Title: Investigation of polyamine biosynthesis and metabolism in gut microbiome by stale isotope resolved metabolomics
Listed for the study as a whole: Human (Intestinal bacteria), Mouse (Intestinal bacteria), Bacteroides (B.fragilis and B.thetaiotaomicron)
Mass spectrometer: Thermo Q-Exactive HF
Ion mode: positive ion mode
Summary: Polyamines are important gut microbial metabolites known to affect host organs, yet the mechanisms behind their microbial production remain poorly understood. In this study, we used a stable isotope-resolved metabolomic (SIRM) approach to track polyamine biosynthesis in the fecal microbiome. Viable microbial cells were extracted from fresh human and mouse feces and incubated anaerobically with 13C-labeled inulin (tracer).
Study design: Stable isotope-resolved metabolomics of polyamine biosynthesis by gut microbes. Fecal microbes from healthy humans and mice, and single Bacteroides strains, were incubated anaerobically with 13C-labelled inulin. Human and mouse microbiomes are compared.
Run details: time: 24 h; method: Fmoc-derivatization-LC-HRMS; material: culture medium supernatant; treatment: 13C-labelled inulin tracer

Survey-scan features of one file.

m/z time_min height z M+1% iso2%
294.1727 3.95 1.6e6 - - -
130.1542 3.95 5.8e5 - - -
91.0395 3.96 1.6e6 - - -
195.1126 3.96 1.4e6 - - -
101.0964 3.97 1.6e6 - - -
293.1692 3.97 4.9e5 - - -
91.0394 3.97 1.8e6 - - -
476.3059 3.98 1.2e6 1 20 -
128.1070 3.98 1.0e6 - - -
255.1335 3.98 4.8e5 - - -
130.1225 3.99 5.4e5 - - -
260.1746 4.00 6.0e5 2 36 -
130.1542 4.01 5.8e5 - - -
217.0967 4.01 4.9e5 - - -
114.0915 4.02 2.7e6 - - -
178.0860 4.02 9.8e5 - - -
123.0441 4.02 8.2e5 - - -
185.0707 4.02 4.9e5 1 17 -
79.0548 4.03 1.9e6 - - -
101.0964 4.03 1.5e6 - - -
135.1167 4.03 1.3e6 - - -
199.1438 4.03 6.5e5 - - -
130.1226 4.03 5.4e5 - - -
136.0214 4.04 1.7e6 - - -
214.9939 4.05 1.9e6 1 11 9
235.0193 4.05 1.0e6 1 8 12
114.0915 4.05 2.6e6 - - -
102.1280 4.05 1.3e6 - - -
120.0389 4.06 5.2e5 - - -
115.0391 4.06 1.2e6 1 4 -
238.1069 4.06 1.1e6 1 14 -
312.1492 4.06 6.3e5 1 18 -
143.0394 4.06 6.2e5 - - -
230.0244 4.07 2.6e6 - - -
81.0704 4.07 2.2e6 - - -
152.0107 4.07 2.1e6 - - -
228.0176 4.07 1.4e6 1 19 15
130.1543 4.07 6.3e5 - - -
220.0965 4.07 5.8e5 1 14 -
91.0394 4.07 1.8e6 - - -
150.0040 4.07 1.1e6 1 18 -
210.0073 4.07 6.2e5 - - -
176.0526 4.07 5.9e5 - - -
288.1800 4.07 5.5e5 1 15 -
79.0548 4.08 1.9e6 - - -
148.0391 4.08 1.4e6 - - -
87.0445 4.08 6.8e5 - - -
130.1226 4.08 5.7e5 - - -
233.1256 4.08 5.3e5 - - -
224.0735 4.09 2.5e6 1 13 7
81.0704 4.10 2.2e6 - - -
101.0963 4.10 1.5e6 - - -
271.0509 4.10 1.3e6 - - -
273.0576 4.10 1.3e6 1 7 14
277.1542 4.10 1.3e6 1 18 -
135.1166 4.10 1.1e6 - - -
114.0915 4.12 2.8e6 - - -
136.0214 4.12 1.7e6 - - -
520.3321 4.13 1.0e6 1 29 -
149.0448 4.13 6.3e5 - - -
231.1158 4.15 1.1e6 1 13 -
183.1126 4.15 6.9e5 - - -
213.1593 4.15 1.1e6 - - -
130.1542 4.17 6.6e5 - - -
334.1773 4.17 6.3e5 1 19 32
294.1727 4.17 5.1e5 - - -
81.0704 4.18 2.3e6 - - -
357.2139 4.18 2.0e6 2 48 -
91.0394 4.18 1.7e6 - - -
136.0214 4.19 1.8e6 - - -
102.1280 4.19 1.2e6 - - -
175.0864 4.19 5.2e5 1 13 -
130.0651 4.21 5.7e5 1 12 -
198.1275 4.21 3.2e6 1 16 -
102.1280 4.21 1.3e6 - - -
385.2179 4.21 7.6e5 1 9 -
149.0447 4.21 5.7e5 - - -
135.0439 4.22 1.5e6 1 11 -
153.0544 4.22 4.8e5 - - -
135.1167 4.22 1.1e6 - - -
130.0080 4.22 7.0e5 - - -
296.1883 4.22 5.1e5 - - -
81.0704 4.23 2.3e6 - - -
130.1226 4.25 5.1e5 - - -
91.0394 4.26 1.8e6 - - -
127.1118 4.26 9.4e5 - - -
299.0875 4.26 5.3e5 - - -
564.3581 4.26 8.3e5 1 28 9
117.0369 4.27 2.8e6 - - -
136.0214 4.27 1.8e6 - - -
116.1071 4.27 1.2e6 - - -
149.0447 4.27 6.4e5 - - -
303.1874 4.27 7.6e5 - - -
130.1540 4.27 6.5e5 - - -
304.1908 4.28 2.3e6 - - -
102.1280 4.28 1.3e6 - - -
158.1536 4.28 8.8e5 - - -
153.1020 4.28 7.0e5 - - -
169.1412 4.29 3.0e6 - - -
128.1157 4.29 2.6e6 - - -
188.1915 4.29 1.7e6 - - -
326.2633 4.29 1.3e6 - - -
282.2090 4.29 1.3e6 - - -
162.1210 4.29 1.0e6 - - -
202.1433 4.29 6.9e5 - - -
328.1285 4.29 6.3e5 1 22 -
198.1759 4.29 5.9e5 - - -
120.0389 4.29 5.5e5 - - -
130.1226 4.29 5.5e5 - - -
244.1812 4.29 5.3e5 - - -
235.2001 4.29 2.8e6 - - -
203.1467 4.29 2.7e6 - - -
199.1793 4.29 2.4e6 - - -
187.1518 4.29 1.5e6 - - -
156.1379 4.29 1.5e6 - - -
115.1119 4.29 1.3e6 - - -
234.1969 4.29 8.2e5 - - -
168.1379 4.29 7.9e5 - - -
174.1484 4.29 6.2e5 - - -
81.0704 4.30 2.3e6 - - -
216.1863 4.30 1.8e6 - - -
87.0809 4.30 9.6e5 - - -
263.0843 4.30 8.3e5 - - -
299.2355 4.30 9.8e5 - - -
182.1901 4.30 7.4e5 - - -
293.0983 4.31 7.2e5 1 16 -
195.0264 4.31 5.6e5 - - -
120.0469 4.31 8.1e5 - - -
101.0964 4.33 1.6e6 - - -
223.0212 4.33 9.3e5 1 15 -
149.0447 4.33 6.5e5 - - -
205.0107 4.33 1.5e6 - - -
526.3299 4.33 1.1e6 1 17 -
130.1225 4.34 4.9e5 - - -
136.0214 4.34 1.7e6 - - -
89.0601 4.35 3.1e6 - - -
321.9985 4.35 1.1e6 - - -
95.0859 4.35 7.2e5 - - -
87.0445 4.35 2.2e6 - - -
120.0470 4.35 1.8e6 - - -
121.0503 4.35 6.5e5 - - -
537.1660 4.35 5.0e5 - - -
151.0421 4.36 5.0e5 - - -
154.0730 4.37 7.7e5 - - -
246.1255 4.37 2.0e6 - - -
336.1314 4.37 4.7e5 - - -
81.0704 4.38 2.2e6 - - -
217.1332 4.38 1.1e6 - - -
290.1857 4.38 8.9e5 - - -
83.0860 4.38 7.3e5 - - -
608.3842 4.38 6.5e5 1 35 -
120.0809 4.38 1.4e6 1 10 -
489.2490 4.38 1.3e6 1 34 5
133.0316 4.39 7.4e5 - - -
145.0758 4.39 9.4e5 1 13 -
114.0915 4.40 2.8e6 - - -
85.0653 4.40 1.0e6 - - -
121.1012 4.40 8.1e5 - - -
118.0403 4.41 2.6e6 - - -
135.0632 4.41 1.5e6 1 4 -
87.0445 4.41 1.3e6 - - -
135.1167 4.41 1.2e6 - - -
91.0394 4.42 1.7e6 - - -
120.0445 4.42 5.3e5 - - -
130.1540 4.42 7.4e5 - - -
240.0631 4.43 4.8e5 - - -
114.0915 4.43 2.7e6 - - -
79.0548 4.43 2.0e6 - - -
421.1849 4.43 1.1e6 - - -
390.1653 4.44 2.0e6 1 24 4
435.2232 4.44 1.7e6 1 23 -
407.1919 4.44 7.6e5 1 25 -
426.1403 4.44 7.3e5 - - -
130.1226 4.44 5.6e5 - - -
403.1553 4.45 6.0e5 - - -
213.1594 4.45 2.1e6 - - -
404.1585 4.45 1.8e6 1 7 11
150.0767 4.45 1.3e6 - - -
148.0699 4.45 1.0e6 - - -
146.0632 4.46 7.1e5 - - -
228.0904 4.46 5.5e5 - - -
402.1425 4.46 9.7e5 - - -
226.0837 4.46 4.9e5 - - -
120.0389 4.47 1.2e6 - - -
81.0704 4.47 2.3e6 - - -
118.0322 4.47 5.6e5 - - -
149.0448 4.47 5.6e5 - - -
318.1958 4.47 5.1e5 2 38 -
102.1280 4.48 1.3e6 - - -
447.1916 4.49 8.7e5 - - -
261.1230 4.49 8.1e5 1 13 -
120.0237 4.49 7.9e5 - - -
327.1447 4.49 5.6e5 - - -
335.2220 4.49 5.5e5 - - -
197.1283 4.49 5.0e5 - - -
326.7088 4.49 8.7e5 - - -
293.1691 4.50 5.1e5 - - -
294.1727 4.51 1.8e6 - - -
130.0652 4.51 4.8e5 - - -
258.1516 4.51 5.5e5 - - -
